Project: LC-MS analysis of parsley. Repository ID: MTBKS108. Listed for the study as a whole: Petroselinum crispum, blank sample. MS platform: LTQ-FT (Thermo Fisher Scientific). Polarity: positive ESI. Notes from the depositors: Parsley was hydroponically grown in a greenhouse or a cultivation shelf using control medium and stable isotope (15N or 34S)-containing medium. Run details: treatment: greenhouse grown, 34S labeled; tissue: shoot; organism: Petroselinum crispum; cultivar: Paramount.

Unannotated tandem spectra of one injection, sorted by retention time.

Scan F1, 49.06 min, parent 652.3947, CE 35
235.052 81
271.085 972
272.125 999
279.065 51
434.034 69
476.175 49
519.248 263
520.169 971
566.073 89
617.066 259

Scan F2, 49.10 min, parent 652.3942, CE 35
190.995 82
235.012 97
271.104 999
272.146 935
278.972 78
519.322 300
520.121 921
566.217 85
616.571 83
617.189 432

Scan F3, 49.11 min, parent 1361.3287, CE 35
1330.548 999
1342.617 644

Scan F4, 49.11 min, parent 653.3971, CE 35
234.994 64
271.053 959
272.160 664
273.091 505
519.122 148
520.155 267
521.127 999
567.157 88
617.247 87
618.118 479

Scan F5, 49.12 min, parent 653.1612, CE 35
191.034 120
234.915 182
271.057 409
272.059 329
273.109 145
279.022 161
367.082 105
520.070 217
521.117 250
616.999 999

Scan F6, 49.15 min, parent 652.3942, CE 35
191.047 144
234.988 222
271.071 999
272.059 985
278.932 158
322.907 105
367.060 149
519.286 280
520.210 985
617.046 999

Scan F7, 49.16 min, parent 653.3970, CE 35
191.015 110
234.859 197
271.072 999
272.071 748
273.109 568
519.157 192
520.100 278
521.226 936
617.340 314
618.137 698

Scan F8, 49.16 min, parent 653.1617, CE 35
190.987 101
235.104 164
271.035 346
272.075 321
278.939 125
366.926 110
410.994 91
520.166 310
521.117 120
617.006 999

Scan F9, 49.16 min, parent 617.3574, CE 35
274.854 290
287.304 227
321.330 209
367.227 253
416.267 319
455.204 247
555.358 166
581.354 372
599.361 999
600.434 175

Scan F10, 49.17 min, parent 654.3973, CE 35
191.218 112
270.977 189
272.107 300
273.175 125
274.115 101
325.248 115
521.976 360
583.389 121
618.371 275
619.195 999

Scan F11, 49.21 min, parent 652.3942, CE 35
190.991 115
235.075 131
271.082 639
272.097 451
273.018 433
279.030 108
520.221 205
521.184 597
617.239 348
618.175 999

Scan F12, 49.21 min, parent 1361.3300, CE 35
505.057 999
